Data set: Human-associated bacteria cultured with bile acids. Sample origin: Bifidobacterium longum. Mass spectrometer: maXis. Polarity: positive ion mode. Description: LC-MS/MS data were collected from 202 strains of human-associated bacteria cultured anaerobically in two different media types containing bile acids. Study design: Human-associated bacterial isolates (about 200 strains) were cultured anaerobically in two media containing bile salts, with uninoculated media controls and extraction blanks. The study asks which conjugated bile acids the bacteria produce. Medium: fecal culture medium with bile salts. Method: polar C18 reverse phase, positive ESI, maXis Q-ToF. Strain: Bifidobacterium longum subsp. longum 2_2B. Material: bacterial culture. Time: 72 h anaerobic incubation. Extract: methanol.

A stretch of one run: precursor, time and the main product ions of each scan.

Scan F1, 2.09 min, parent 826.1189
188.071 40
189.074 5
205.098 13
206.099 3
540.010 3
622.029 100
623.033 17
624.032 2

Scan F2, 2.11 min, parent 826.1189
146.061 3
188.071 41
189.076 6
205.098 11
540.007 3
622.030 100
623.030 16
624.029 3

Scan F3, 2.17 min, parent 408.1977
129.103 23
145.060 7
146.060 5
159.089 5
168.065 5
170.063 7
170.137 5
173.057 9
188.071 100
197.001 5
205.099 11
228.018 5
253.125 7
279.143 6

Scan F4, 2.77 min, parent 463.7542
110.070 13
169.133 18
195.111 17
197.126 36
199.108 15
214.137 14
217.135 20
245.114 100
342.187 33
343.088 17
428.265 20
441.245 13
455.275 14
456.260 14

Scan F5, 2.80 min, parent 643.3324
86.096 100
186.124 36
213.124 35
227.177 31
284.121 35
312.170 31
369.204 32
397.212 56
398.214 45
399.145 33
435.533 37
597.276 35
602.012 32
643.336 33

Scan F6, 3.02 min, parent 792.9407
183.148 26
226.117 20
229.154 13
322.188 23
355.168 19
622.031 13
711.401 15
712.925 13
729.933 15
736.394 22
736.904 61
790.421 20
791.415 14
792.946 100

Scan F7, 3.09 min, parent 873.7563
120.084 18
189.076 15
196.098 16
205.098 50
212.109 14
231.090 15
256.128 14
415.233 100
513.749 16
605.255 14
685.909 16
718.371 23
810.424 14
832.773 15

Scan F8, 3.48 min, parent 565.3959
86.095 8
175.116 11
187.116 8
203.071 9
310.907 14
313.124 8
338.898 8
345.243 8
384.293 8
411.059 9
429.224 8
484.272 8
550.385 8
565.401 100

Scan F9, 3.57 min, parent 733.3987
126.096 11
129.102 14
177.168 11
205.094 13
213.163 11
337.251 15
338.254 30
389.976 12
476.883 16
499.306 100
500.311 42
517.316 34
539.167 11
557.085 12

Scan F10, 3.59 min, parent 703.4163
120.080 14
181.094 16
227.174 15
231.171 22
327.184 17
340.166 16
419.209 15
435.249 15
452.196 15
495.783 14
510.328 16
564.706 17
644.011 100
656.840 14

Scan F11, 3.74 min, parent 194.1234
81.057 8
101.015 12
107.048 100
119.047 14
130.017 9
131.950 8
135.044 96
136.925 10
150.874 8
152.947 10
162.902 10
164.927 9
170.923 8
179.105 8

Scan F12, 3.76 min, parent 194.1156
77.034 7
79.054 5
84.958 6
85.090 9
93.951 6
107.048 11
135.044 100
147.944 6
149.061 8
150.096 5
150.875 6
150.935 6
152.061 7
194.116 21

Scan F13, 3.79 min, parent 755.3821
83.069 3
86.093 3
261.172 4
305.149 3
347.094 6
406.198 3
556.734 3
561.066 3
573.986 3
594.339 3
707.916 3
729.961 3
730.936 3
755.382 100

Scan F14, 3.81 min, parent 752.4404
86.096 100
183.147 49
224.084 37
231.170 56
233.169 49
329.217 40
423.772 35
517.312 60
539.955 38
573.344 38
583.248 35
645.849 39
729.941 64
731.965 39

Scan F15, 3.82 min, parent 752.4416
196.087 39
211.142 67
227.102 46
231.170 51
261.163 100
347.085 51
400.719 47
421.228 43
465.244 50
524.974 45
597.434 44
622.014 47
630.835 44
709.948 50

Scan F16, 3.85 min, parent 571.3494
129.054 16
185.137 12
191.104 12
225.074 13
320.829 12
323.194 15
337.185 17
337.258 33
387.178 13
400.654 16
481.301 24
498.205 13
499.307 100
500.310 41

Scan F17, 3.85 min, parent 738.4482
119.086 12
120.077 11
231.170 14
338.261 14
342.703 11
441.306 14
499.302 31
500.306 100
501.310 33
517.313 25
518.316 38
519.323 58
574.555 16
679.407 11

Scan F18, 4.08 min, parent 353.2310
110.070 16
119.089 11
140.014 12
165.068 12
167.003 11
171.009 11
245.943 14
253.101 13
270.928 11
273.935 12
276.989 11
296.931 16
331.219 13
353.229 100

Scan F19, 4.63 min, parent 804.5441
179.044 9
203.066 9
268.832 12
279.057 9
305.020 9
377.842 9
390.418 10
518.833 9
644.012 12
660.709 12
674.927 9
701.887 9
715.007 11
804.545 100

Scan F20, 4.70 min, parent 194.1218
82.926 8
92.947 6
94.062 5
98.989 8
107.049 48
122.083 4
123.959 6
135.043 100
136.044 5
137.050 7
166.107 8
180.929 6
186.945 7
194.124 16

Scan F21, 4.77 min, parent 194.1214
79.054 13
107.049 86
121.103 9
128.949 8
131.918 7
133.069 8
135.045 100
136.047 19
149.060 7
154.964 7
167.040 8
167.156 8
172.913 7
179.083 11

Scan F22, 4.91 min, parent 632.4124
245.155 4
337.255 6
355.264 100
356.268 29
373.275 25
374.274 5
428.267 4
429.230 3
431.277 9
447.243 16
448.250 5
465.252 31
466.258 9
483.265 6

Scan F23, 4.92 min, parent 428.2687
145.100 4
159.119 5
199.150 4
213.162 6
215.179 3
227.141 5
227.182 5
245.151 6
319.240 4
337.252 5
355.263 100
356.267 24
373.274 9
411.223 5

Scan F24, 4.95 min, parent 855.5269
355.259 9
373.276 6
425.125 4
431.276 7
447.245 43
448.245 4
452.964 4
465.254 69
466.259 17
467.250 5
483.263 10
484.270 9
504.806 4
855.528 100

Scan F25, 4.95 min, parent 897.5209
80.947 4
355.268 5
356.271 4
373.274 3
431.278 18
453.262 17
489.234 100
490.238 23
491.232 23
492.242 6
606.372 3
659.896 3
856.537 3
862.546 5

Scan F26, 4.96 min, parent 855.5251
355.258 10
447.247 30
448.251 14
449.000 4
449.250 9
454.264 6
465.249 71
466.252 15
467.271 6
483.260 13
484.266 8
592.752 4
688.367 4
855.528 100

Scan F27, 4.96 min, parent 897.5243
355.268 13
373.283 9
431.282 18
447.240 10
449.075 6
453.262 14
489.234 100
490.238 47
491.235 51
492.240 10
641.687 6
855.513 9
861.546 8
863.557 8

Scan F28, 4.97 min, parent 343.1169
189.989 13
261.127 18
268.204 12
269.067 12
281.079 20
282.096 32
297.078 21
299.093 26
310.090 19
312.053 12
313.072 100
327.091 19
328.096 15
343.115 52

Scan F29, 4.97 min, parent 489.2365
80.949 14
120.078 11
273.179 10
355.260 28
393.201 12
393.395 10
429.235 21
431.282 24
447.242 66
453.257 57
456.244 11
465.254 100
483.266 29
484.258 11

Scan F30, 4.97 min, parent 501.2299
181.085 16
307.121 15
355.260 32
383.171 16
393.267 23
409.182 100
422.028 21
423.192 16
427.199 40
453.262 88
454.264 29
461.022 15
463.216 15
465.162 19

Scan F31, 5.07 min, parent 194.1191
84.957 8
107.049 69
107.935 11
108.048 8
127.958 12
130.933 9
133.974 9
135.044 100
151.979 9
154.079 9
154.946 11
168.920 9
172.950 8
194.121 18

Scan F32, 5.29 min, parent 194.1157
79.054 6
84.047 5
102.948 5
107.049 100
108.052 17
135.044 99
136.047 5
139.017 6
152.902 7
156.891 6
167.054 6
168.868 6
169.017 6
188.919 6

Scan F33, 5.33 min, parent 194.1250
96.951 8
100.022 6
107.049 41
131.976 6
132.925 8
134.050 7
135.043 100
152.068 9
154.902 7
160.921 6
165.008 7
168.964 9
181.110 9
185.950 7

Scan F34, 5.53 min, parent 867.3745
121.028 5
126.089 4
202.888 5
298.963 4
316.880 5
387.925 4
429.188 5
453.166 100
454.175 29
455.168 20
456.169 6
492.888 7
557.737 4
622.045 6

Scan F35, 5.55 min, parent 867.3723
86.097 3
104.104 3
363.012 3
384.061 3
396.908 4
437.190 6
438.214 3
453.169 100
454.173 31
455.169 11
590.756 3
623.029 3
720.220 3
808.989 3

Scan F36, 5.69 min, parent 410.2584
125.093 35
154.974 20
167.045 26
211.143 26
221.156 25
286.024 21
313.876 31
324.385 22
337.246 26
350.995 20
355.262 100
370.891 22
388.069 20
395.250 23

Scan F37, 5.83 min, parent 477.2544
201.165 8
248.037 7
268.975 8
321.211 7
338.160 7
350.170 10
387.234 7
395.221 13
431.244 70
449.259 100
450.265 27
453.176 8
453.244 8
467.271 29

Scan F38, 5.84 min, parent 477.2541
95.086 21
220.979 11
378.813 13
385.039 15
385.704 13
413.226 14
431.250 55
432.249 16
449.252 100
450.259 17
451.271 10
454.152 9
458.295 9
467.264 12

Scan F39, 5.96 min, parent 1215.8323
431.257 7
823.539 100
824.543 50
825.546 14
826.553 3
827.532 3

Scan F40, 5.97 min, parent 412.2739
121.102 5
149.134 6
163.147 8
209.158 5
215.182 9
216.180 4
221.156 8
225.167 5
229.190 5
243.213 9
247.171 6
357.279 100
358.282 33
395.227 6

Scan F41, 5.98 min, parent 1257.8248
437.263 3
471.227 2
473.241 100
474.244 29
475.239 34
476.239 7
865.534 8
866.544 3

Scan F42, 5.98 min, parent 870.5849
216.063 7
306.279 9
337.273 100
338.279 17
417.241 4
460.283 22
461.288 6
473.241 3
475.237 6
476.238 3
478.292 49
479.299 15
480.243 4
480.294 3

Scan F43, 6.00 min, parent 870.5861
155.010 6
216.061 14
263.237 9
337.275 100
338.276 16
357.274 7
460.286 19
461.287 9
474.241 8
475.238 21
476.253 12
478.296 91
479.298 19
839.506 7

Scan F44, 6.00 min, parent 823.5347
357.275 13
415.279 12
431.213 8
431.249 26
437.191 11
449.264 39
450.262 13
451.270 6
453.252 7
467.259 21
468.275 13
627.396 8
821.510 8
823.536 100

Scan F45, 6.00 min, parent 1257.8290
473.241 100
474.245 27
475.238 34
476.245 7
829.552 4
865.532 9
866.535 3
867.529 4

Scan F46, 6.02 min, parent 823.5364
357.285 15
411.196 10
431.248 37
432.265 9
433.287 22
442.180 8
447.236 10
449.256 30
450.264 11
467.263 28
627.888 13
628.401 8
720.818 9
823.532 100

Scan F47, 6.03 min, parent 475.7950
80.949 49
104.106 50
184.074 56
240.100 77
271.143 42
280.148 100
289.153 97
337.206 59
337.273 54
415.281 69
431.257 85
437.265 69
449.266 89
474.203 47

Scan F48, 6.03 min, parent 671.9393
175.150 12
279.764 10
280.148 53
289.155 41
357.278 39
432.249 9
449.262 17
475.795 86
476.296 100
476.795 39
477.296 15
483.255 9
502.318 16
503.335 10

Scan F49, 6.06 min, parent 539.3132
86.095 10
104.106 51
146.982 9
163.020 3
319.181 3
337.199 2
337.280 10
439.220 6
472.439 3
483.247 100
484.250 25
494.761 3
502.254 4
503.325 3

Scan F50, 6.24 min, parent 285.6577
80.057 33
105.069 20
115.008 38
124.996 23
139.997 23
147.991 21
158.962 22
184.075 100
192.960 25
195.883 25
212.240 21
261.234 36
268.143 29
284.149 25

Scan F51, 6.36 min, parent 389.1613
80.949 17
91.053 38
142.162 15
184.889 27
211.025 59
229.022 15
230.027 21
247.048 100
248.045 21
287.057 33
305.065 63
323.081 40
324.073 16
325.072 15

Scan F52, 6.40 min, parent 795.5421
80.951 7
133.931 5
164.927 6
184.075 6
375.954 7
395.754 5
419.260 5
481.789 6
602.006 7
638.426 5
656.987 6
677.182 7
776.977 5
795.542 100

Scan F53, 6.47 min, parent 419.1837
82.071 6
120.965 6
123.025 5
136.014 6
139.075 6
146.984 14
151.074 6
165.020 6
193.024 6
203.045 9
245.134 7
319.188 7
321.149 8
419.182 100

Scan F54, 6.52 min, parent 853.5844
109.046 9
158.970 8
184.072 8
302.094 8
337.931 8
406.218 8
409.055 9
456.701 8
458.809 7
601.129 7
671.622 7
794.611 12
813.568 9
853.586 100

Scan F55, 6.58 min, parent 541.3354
93.071 12
107.090 11
149.025 13
198.978 11
222.033 10
263.205 11
265.064 10
296.160 12
314.307 10
425.258 12
472.936 12
483.247 11
510.485 11
541.336 100

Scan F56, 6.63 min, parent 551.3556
158.964 5
160.912 5
184.077 15
194.996 6
283.229 8
307.002 5
312.117 6
313.235 7
375.204 6
433.295 5
437.247 6
489.298 7
527.183 5
551.358 100

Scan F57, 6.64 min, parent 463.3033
83.013 26
123.082 8
184.887 14
224.879 14
225.047 13
232.994 11
303.087 11
320.188 8
340.178 8
344.191 9
365.240 9
384.139 10
403.238 14
463.301 100

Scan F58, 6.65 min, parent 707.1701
80.947 7
98.986 5
166.066 5
184.073 100
184.890 7
185.076 9
200.950 5
209.095 4
247.137 4
345.177 5
360.204 4
476.981 4
615.195 4
707.165 56

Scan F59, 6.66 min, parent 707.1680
75.043 6
124.992 5
184.073 100
185.075 8
186.080 8
242.846 5
254.905 4
295.878 4
301.058 7
334.108 5
355.068 6
367.231 4
443.165 4
707.167 91

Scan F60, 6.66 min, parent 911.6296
117.960 5
162.903 5
255.211 4
306.984 4
381.196 4
420.293 4
502.958 4
518.316 5
536.226 4
586.007 4
605.387 4
630.267 4
802.759 4
911.626 100

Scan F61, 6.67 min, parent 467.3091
120.989 7
184.075 12
209.081 6
225.968 5
230.044 6
250.107 6
264.269 5
267.944 7
307.158 5
333.255 6
379.204 7
454.312 5
464.748 6
467.312 100

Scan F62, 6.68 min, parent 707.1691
86.097 7
125.001 8
141.168 2
182.900 3
184.049 2
184.074 68
185.077 4
186.072 2
226.045 3
299.064 3
301.062 3
357.063 6
361.037 3
707.169 100

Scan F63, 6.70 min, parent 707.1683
86.098 3
117.956 2
124.999 2
173.023 2
184.072 61
185.073 3
223.062 2
275.158 2
286.010 2
299.060 2
301.056 3
357.068 3
431.086 3
707.169 100

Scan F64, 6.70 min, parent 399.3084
114.093 14
117.960 8
118.958 17
133.972 27
159.022 22
265.950 13
266.948 11
276.076 8
292.983 9
298.271 23
313.945 10
319.985 12
372.189 9
399.309 100

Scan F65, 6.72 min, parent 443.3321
123.039 7
147.067 11
149.042 16
164.110 10
167.063 9
184.074 9
226.039 11
277.063 8
299.136 11
341.023 7
341.201 7
359.043 12
360.032 8
443.333 100

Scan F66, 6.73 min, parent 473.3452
79.054 7
80.951 11
213.052 11
245.027 9
261.113 7
262.835 8
265.894 8
273.019 10
275.811 8
289.086 17
297.046 10
345.423 8
363.170 8
473.349 100

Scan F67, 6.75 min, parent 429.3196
85.064 12
90.979 29
143.003 14
151.030 10
153.123 10
158.965 23
213.097 11
217.194 9
226.958 10
267.107 9
376.352 13
427.235 12
427.302 9
429.322 100

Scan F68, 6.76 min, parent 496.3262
104.106 18
137.060 8
162.908 14
184.073 22
185.079 12
226.962 29
233.045 12
267.188 13
299.084 9
350.187 10
389.267 9
427.251 14
472.243 11
496.329 100

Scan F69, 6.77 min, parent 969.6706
104.108 3
190.918 3
226.957 4
284.817 3
401.957 3
404.870 4
552.022 3
575.006 3
588.323 3
606.986 4
681.062 3
783.195 4
831.571 5
969.674 100

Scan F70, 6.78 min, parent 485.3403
80.945 32
82.034 31
164.115 33
171.039 32
175.137 51
296.046 29
345.239 38
372.903 29
389.215 29
389.251 100
413.266 34
438.939 29
445.282 35
449.053 32

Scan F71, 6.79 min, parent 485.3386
99.027 51
121.100 45
145.102 49
228.045 50
234.175 52
238.211 65
255.172 70
266.159 45
291.017 67
307.222 48
313.278 63
389.247 100
442.939 47
447.299 74

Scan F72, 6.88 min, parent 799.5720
184.073 67
247.167 9
252.879 4
263.209 4
299.197 4
353.186 4
355.262 100
356.269 32
374.281 5
388.851 4
463.790 3
727.539 6
728.524 10
746.553 3

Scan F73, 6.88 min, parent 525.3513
97.063 1
125.132 1
184.072 2
184.891 3
228.232 1
280.160 1
283.257 2
286.188 1
350.173 1
383.208 1
409.228 2
522.607 1
523.631 1
525.352 100

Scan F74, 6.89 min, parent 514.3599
79.054 51
81.032 49
124.085 76
175.134 44
216.026 51
243.850 53
283.266 82
313.190 97
328.073 44
372.239 50
389.254 100
403.349 50
505.343 53
512.497 77

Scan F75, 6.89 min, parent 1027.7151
117.957 3
177.028 4
275.198 4
285.913 3
305.981 4
388.939 3
430.036 4
581.147 5
662.561 4
673.117 5
698.475 5
733.234 4
903.730 3
1027.714 100

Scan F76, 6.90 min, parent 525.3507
86.098 1
111.086 2
134.979 1
150.135 1
161.111 1
184.071 3
207.071 1
283.264 4
311.292 3
426.811 1
447.294 2
463.322 1
522.595 2
525.352 100

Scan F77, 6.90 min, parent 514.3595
81.071 46
93.068 51
112.043 45
117.090 77
206.160 41
220.174 43
273.164 62
283.267 66
371.252 100
374.305 42
497.294 52
505.344 78
506.334 62
512.509 63

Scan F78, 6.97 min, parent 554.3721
86.094 3
158.965 4
200.956 3
211.086 4
215.154 3
226.955 5
253.111 3
266.145 3
283.261 4
311.296 9
320.091 3
551.665 3
552.575 3
554.370 100

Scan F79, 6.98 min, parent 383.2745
97.099 8
155.019 8
194.007 9
209.076 18
217.039 8
237.110 7
269.237 9
273.942 8
287.114 9
309.127 8
323.169 14
345.280 8
353.175 9
383.279 100

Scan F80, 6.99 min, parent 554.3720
216.923 2
249.105 1
282.832 1
283.262 3
311.293 4
312.313 1
327.167 1
437.261 1
449.268 1
551.242 1
551.351 1
552.296 2
552.577 1
554.372 100

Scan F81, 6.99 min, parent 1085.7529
184.063 5
210.043 8
284.822 5
294.937 5
320.866 5
336.934 6
336.987 5
435.147 5
538.168 7
607.340 6
861.297 6
873.363 5
1082.188 5
1085.748 100

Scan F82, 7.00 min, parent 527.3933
180.872 3
190.907 3
242.250 3
253.143 3
254.946 3
258.287 3
278.916 3
283.237 3
283.265 10
288.863 4
333.170 3
364.845 3
525.302 3
527.393 100

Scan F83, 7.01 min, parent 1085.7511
90.978 5
167.979 4
242.939 5
253.103 4
322.975 4
437.271 4
479.397 6
603.281 4
728.997 5
766.999 4
770.040 5
831.941 4
951.516 5
1085.755 100

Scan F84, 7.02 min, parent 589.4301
132.991 12
184.890 15
204.019 11
241.100 13
246.113 12
250.184 21
319.237 12
333.283 18
335.226 12
420.319 11
554.377 14
558.029 13
587.551 20
589.430 100

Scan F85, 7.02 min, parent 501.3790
80.946 5
90.976 13
109.064 4
143.013 6
158.966 15
184.889 9
186.990 4
226.954 7
240.232 7
291.120 6
354.188 4
453.234 5
484.369 5
501.376 100

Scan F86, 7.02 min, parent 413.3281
85.096 5
90.976 5
99.101 6
183.080 5
184.887 11
203.001 5
222.084 5
222.985 6
235.131 6
242.844 6
243.942 5
352.312 6
411.313 5
413.326 100
